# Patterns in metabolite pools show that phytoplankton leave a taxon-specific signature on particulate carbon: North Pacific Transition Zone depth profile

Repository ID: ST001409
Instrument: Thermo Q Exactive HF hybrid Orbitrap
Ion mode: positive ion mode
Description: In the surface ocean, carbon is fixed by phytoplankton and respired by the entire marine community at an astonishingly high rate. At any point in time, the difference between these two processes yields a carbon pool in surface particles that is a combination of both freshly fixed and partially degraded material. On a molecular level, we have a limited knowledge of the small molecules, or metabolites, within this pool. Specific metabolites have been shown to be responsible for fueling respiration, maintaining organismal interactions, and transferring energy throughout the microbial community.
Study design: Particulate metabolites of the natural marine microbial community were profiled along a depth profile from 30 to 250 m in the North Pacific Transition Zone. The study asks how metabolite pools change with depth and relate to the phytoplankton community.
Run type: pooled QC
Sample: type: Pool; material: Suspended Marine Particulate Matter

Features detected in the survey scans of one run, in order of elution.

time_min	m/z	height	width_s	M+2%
7.32	467.133	8.8e4	6	-
7.32	118.119	7.5e4	4	-
7.32	416.987	5.7e4	8	-
7.32	118.018	5.4e4	5	-
7.32	210.113	5.2e4	17	-
7.32	179.118	4.6e4	36	-
7.32	145.097	4.6e4	22	-
7.32	238.915	4.0e4	26	-
7.32	190.050	4.0e4	18	-
7.32	60.064	3.9e4	22	-
7.33	60.082	1.0e5	13	-
7.33	172.097	7.3e4	32	-
7.33	243.207	5.8e4	65	-
7.33	340.123	4.8e4	24	-
7.35	550.709	1.7e5	11	-
7.35	445.666	9.1e4	31	-
7.35	118.048	8.1e4	6	-
7.35	421.200	6.7e4	37	-
7.35	312.910	5.4e4	37	-
7.35	193.002	3.7e4	6	-
7.36	187.004	7.1e4	43	-
7.38	130.967	2.1e5	87	-
7.38	127.070	1.1e5	51	-
7.38	252.025	5.4e4	7	-
7.39	126.078	1.2e5	114	-
7.39	118.133	9.7e4	12	-
7.39	458.883	6.9e4	33	-
7.39	105.045	5.9e4	11	-
7.39	222.149	5.2e4	10	-
7.39	214.127	5.2e4	52	-
7.41	250.051	2.1e5	108	-
7.41	229.118	7.4e4	66	-
7.41	148.097	7.3e4	35	-
7.41	147.113	6.0e4	74	-
7.41	195.113	5.7e4	111	-
7.41	281.888	4.6e4	37	-
7.42	176.140	2.1e5	14	-
7.42	444.867	1.8e5	38	-
7.42	125.090	1.3e5	360	-
7.42	658.251	1.0e5	16	-
7.42	223.033	6.7e4	9	-
7.42	246.134	6.1e4	29	-
7.44	219.899	1.2e5	104	-
7.44	139.050	1.1e5	57	-
7.44	129.077	9.8e4	84	-
7.44	168.077	9.8e4	351	-
7.44	221.035	8.4e4	14	-
7.44	340.041	6.7e4	10	-
7.44	198.113	5.4e4	29	-
7.44	216.124	4.0e4	8	-
7.46	339.622	2.2e5	29	-
7.46	227.524	1.2e5	20	-
7.46	142.098	1.0e5	97	-
7.46	167.045	9.4e4	43	-
7.46	498.146	9.2e4	13	-
7.46	167.007	9.1e4	91	-
7.46	300.192	8.3e4	105	-
7.46	151.035	7.7e4	22	-
7.46	152.047	7.0e4	33	-
7.46	167.154	6.3e4	14	-
7.47	147.977	6.4e4	23	-
7.47	336.181	6.0e4	51	-
7.47	288.192	5.7e4	7	-
7.48	118.020	2.0e5	7	-
7.48	192.888	1.4e5	105	-
7.48	130.134	8.8e4	64	-
7.48	236.910	4.9e4	19	-
7.50	442.869	2.1e5	31	-
7.50	456.885	9.3e4	29	-
7.50	102.055	9.2e4	15	-
7.50	210.113	6.8e4	16	-
7.50	105.045	4.6e4	15	-
7.51	323.175	5.6e4	65	-
7.53	118.180	1.5e5	13	-
7.53	187.127	1.3e5	126	-
7.53	221.898	1.3e5	64	-
7.53	140.118	9.7e4	75	-
7.53	551.210	9.0e4	23	-
7.53	422.184	7.6e4	7	-
7.53	176.082	6.7e4	17	-
7.53	421.200	6.5e4	14	-
7.53	181.097	6.0e4	71	-
7.53	281.150	5.3e4	12	-
7.55	117.994	1.1e5	6	-
7.55	84.058	9.6e4	75	-
7.55	339.921	5.6e4	25	-
7.55	161.092	5.5e4	74	-
7.58	87.094	1.3e5	19	-
7.58	135.067	6.5e4	103	-
7.58	385.197	5.7e4	119	-
7.58	207.018	5.0e4	71	-
7.59	461.139	9.6e4	48	-
7.59	217.108	5.0e4	154	-
7.59	155.073	4.4e4	17	-
7.59	356.938	3.7e4	9	-
7.61	126.078	1.1e5	77	-
7.61	183.077	7.0e4	12	-
7.61	94.547	5.1e4	6	-
7.61	276.093	4.0e4	8	-
7.61	150.092	3.5e4	34	-
7.62	133.032	1.7e5	22	-
7.62	156.077	1.7e5	218	-
7.62	242.150	1.1e5	16	-
7.62	192.113	5.0e4	131	-
7.62	313.143	4.7e4	11	-
7.62	104.053	4.5e4	16	-
7.62	380.174	4.4e4	57	-
7.62	110.080	4.2e4	54	-
7.62	227.522	4.2e4	13	-
7.62	163.075	4.1e4	18	-
7.62	64.065	4.0e4	73	-
7.62	156.138	3.9e4	26	-
7.62	82.066	3.7e4	16	-
7.62	251.985	3.0e4	6	-
7.64	213.094	2.0e5	67	-
7.64	268.104	6.8e4	15	-
7.64	243.149	5.2e4	70	-
7.64	354.051	3.9e4	9	-
7.64	158.093	3.7e4	8	-
7.64	219.124	3.2e4	13	-
7.65	193.109	5.4e4	153	-
7.65	231.029	4.3e4	10	-
7.65	85.051	3.6e4	33	-
7.65	144.077	3.3e4	8	-
7.65	172.110	3.3e4	14	-
7.67	170.970	9.8e4	20	-
7.67	593.146	7.5e4	20	-
7.67	138.091	3.3e4	31	-
7.67	232.138	3.2e4	17	-
7.68	382.058	7.8e4	26	-
7.68	198.076	6.8e4	12	-
7.68	130.050	6.5e4	13	-
7.68	193.020	5.5e4	13	-
7.68	91.030	4.7e4	34	-
7.68	137.107	4.4e4	46	-
7.68	126.091	4.3e4	43	-
7.68	210.076	4.0e4	14	-
7.68	195.113	3.8e4	16	-
7.68	131.163	3.4e4	6	-
7.68	214.119	3.3e4	11	-
7.70	128.071	6.1e4	119	-
7.70	115.095	4.4e4	11	-
7.70	428.276	4.1e4	26	-
7.70	373.963	3.1e4	5	-
7.71	107.072	5.3e4	17	-
7.71	519.155	5.2e4	22	-
7.71	163.087	4.6e4	135	-
7.71	173.128	3.6e4	9	-
7.71	108.056	3.5e4	10	-
7.71	93.045	3.1e4	12	-
7.71	208.108	3.1e4	17	-
7.76	147.055	3.1e4	13	-
7.78	188.128	4.6e4	91	-
7.79	93.138	6.0e4	20	-
7.81	242.106	1.4e5	14	-
7.81	180.113	6.3e4	93	-
7.81	313.143	4.4e4	14	-
7.81	216.124	3.8e4	18	-
7.81	245.150	3.3e4	6	-
7.81	113.035	3.2e4	21	-
7.82	138.136	6.6e4	14	-
7.82	149.060	4.3e4	12	-
7.82	256.264	3.6e4	5	-
7.84	75.056	1.9e5	4	-
7.84	73.077	1.7e5	3	-
7.84	103.087	1.5e5	104	-
7.84	89.071	1.5e5	117	-
7.84	114.067	1.3e5	9	-
7.84	131.082	1.2e5	32	-
7.84	100.051	1.2e5	4	-
7.84	186.944	1.0e5	11	-
7.84	152.071	1.0e5	13	-
7.84	105.066	9.4e4	124	-
7.84	89.035	9.3e4	5	-
7.84	150.103	9.1e4	143	-
7.84	156.991	7.4e4	7	-
7.84	132.077	7.2e4	67	-
7.84	115.087	6.7e4	19	-
7.84	169.109	6.4e4	15	-
7.84	153.066	6.1e4	77	-
7.84	144.077	6.0e4	12	-
7.84	130.061	5.9e4	19	-
7.84	156.113	5.8e4	25	-
7.84	141.102	5.6e4	103	-
7.84	117.103	5.6e4	25	-
7.84	115.051	5.3e4	94	-
7.84	173.092	4.7e4	6	-
7.84	122.547	4.6e4	19	-
7.84	214.119	4.6e4	54	-
7.84	149.071	4.5e4	18	-
7.84	162.112	4.5e4	6	-
7.84	182.118	4.3e4	31	-
7.84	336.326	4.0e4	29	-
7.84	131.163	4.0e4	68	-
7.84	166.109	3.9e4	17	-
7.84	152.949	3.8e4	7	-
7.84	152.118	3.8e4	13	-
7.84	218.139	3.6e4	25	-
7.84	259.255	3.5e4	11	-
7.85	317.134	2.0e5	19	-
